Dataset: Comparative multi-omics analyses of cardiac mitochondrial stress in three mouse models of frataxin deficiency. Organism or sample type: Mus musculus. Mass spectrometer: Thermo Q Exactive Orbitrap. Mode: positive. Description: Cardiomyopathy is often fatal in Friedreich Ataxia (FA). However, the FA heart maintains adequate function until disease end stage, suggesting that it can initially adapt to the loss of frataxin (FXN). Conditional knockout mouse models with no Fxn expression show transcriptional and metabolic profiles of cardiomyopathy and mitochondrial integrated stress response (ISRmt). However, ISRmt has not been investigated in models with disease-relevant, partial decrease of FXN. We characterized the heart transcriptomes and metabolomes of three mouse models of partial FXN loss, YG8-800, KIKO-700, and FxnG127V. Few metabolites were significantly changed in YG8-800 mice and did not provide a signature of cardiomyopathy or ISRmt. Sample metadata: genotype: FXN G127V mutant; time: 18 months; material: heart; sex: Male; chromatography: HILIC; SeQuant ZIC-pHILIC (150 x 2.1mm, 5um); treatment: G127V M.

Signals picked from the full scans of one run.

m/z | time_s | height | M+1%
393.078 | 630 | 1.4e6 | 5
102.128 | 630 | 5.9e5 | -
147.066 | 630 | 4.5e5 | -
143.049 | 631 | 2.0e7 | 3
376.051 | 631 | 1.0e7 | 8
127.021 | 631 | 3.8e6 | -
127.019 | 631 | 1.8e6 | -
104.071 | 631 | 1.3e6 | -
643.107 | 631 | 5.1e5 | 14
252.035 | 631 | 4.2e5 | -
80.964 | 631 | 3.7e5 | -
167.041 | 631 | 3.5e5 | -
893.137 | 631 | 3.4e5 | -
147.076 | 632 | 3.2e8 | -
522.121 | 632 | 5.6e6 | 15
126.027 | 632 | 3.7e6 | 16
84.044 | 632 | 2.5e6 | -
108.011 | 632 | 1.8e6 | -
101.071 | 632 | 1.7e6 | 6
772.150 | 632 | 1.2e6 | 27
126.030 | 632 | 9.1e5 | -
126.013 | 632 | 6.3e5 | -
130.046 | 632 | 5.5e5 | -
216.063 | 632 | 3.6e5 | -
136.062 | 633 | 1.9e6 | -
272.091 | 633 | 1.3e6 | -
897.166 | 633 | 8.8e5 | 34
397.106 | 633 | 6.2e5 | 8
130.050 | 634 | 1.0e8 | 5
126.026 | 634 | 3.2e6 | -
148.074 | 634 | 2.5e6 | -
647.135 | 634 | 2.2e6 | 20
148.080 | 636 | 1.8e7 | 2
147.071 | 636 | 2.7e6 | -
149.081 | 636 | 2.0e6 | 10
147.081 | 636 | 1.8e6 | -
147.084 | 636 | 9.9e5 | -
147.068 | 636 | 8.2e5 | -
172.080 | 636 | 7.9e5 | -
388.342 | 636 | 4.7e5 | -
126.012 | 636 | 4.6e5 | -
147.064 | 636 | 3.8e5 | -
104.071 | 637 | 2.3e6 | 4
131.047 | 637 | 3.8e5 | -
123.055 | 639 | 2.3e6 | 3
171.149 | 639 | 1.8e6 | -
90.055 | 640 | 1.6e6 | -
293.146 | 640 | 1.2e6 | 10
158.154 | 640 | 6.7e5 | 12
130.056 | 640 | 3.6e5 | -
129.066 | 640 | 3.5e5 | -
133.061 | 642 | 2.1e6 | -
372.319 | 642 | 3.6e5 | -
198.124 | 643 | 5.0e5 | 9
118.086 | 644 | 2.3e6 | -
136.062 | 644 | 2.0e6 | -
169.058 | 644 | 6.6e5 | -
124.087 | 644 | 3.7e5 | -
133.061 | 645 | 6.8e6 | -
220.118 | 646 | 7.6e5 | 10
76.039 | 648 | 3.3e6 | -
309.129 | 648 | 1.5e6 | 14
73.789 | 648 | 6.3e5 | -
168.044 | 648 | 3.8e5 | -
76.039 | 649 | 4.7e6 | -
789.132 | 649 | 5.3e5 | 28
87.055 | 650 | 3.6e5 | -
116.034 | 650 | 3.5e5 | -
664.117 | 651 | 1.6e7 | 25
133.061 | 651 | 1.0e7 | 4
332.562 | 653 | 2.2e6 | 24
686.099 | 653 | 6.4e5 | 26
212.095 | 654 | 1.6e7 | 7
156.077 | 654 | 7.5e6 | 7
76.039 | 654 | 7.0e6 | 2
123.055 | 654 | 6.2e6 | 7
118.061 | 654 | 5.0e6 | 4
83.060 | 654 | 4.0e6 | -
118.086 | 654 | 2.2e6 | -
81.045 | 654 | 1.2e6 | -
117.066 | 654 | 8.6e5 | 5
194.085 | 654 | 7.0e5 | 14
161.129 | 654 | 4.5e5 | -
227.114 | 655 | 1.7e7 | 9
122.081 | 655 | 6.0e6 | -
210.088 | 655 | 7.2e5 | 10
216.063 | 658 | 2.1e6 | 6
261.145 | 659 | 1.1e7 | 12
399.145 | 659 | 3.1e6 | 17
426.048 | 659 | 7.4e5 | -
83.060 | 660 | 3.6e6 | -
160.080 | 660 | 6.9e5 | -
198.085 | 660 | 6.8e5 | -
106.050 | 661 | 3.5e6 | 4
559.159 | 661 | 1.3e6 | 18
370.052 | 661 | 1.1e6 | 14
176.103 | 662 | 3.8e7 | 7
118.086 | 662 | 1.7e6 | -
113.071 | 662 | 6.4e5 | 5
177.101 | 662 | 4.3e5 | -
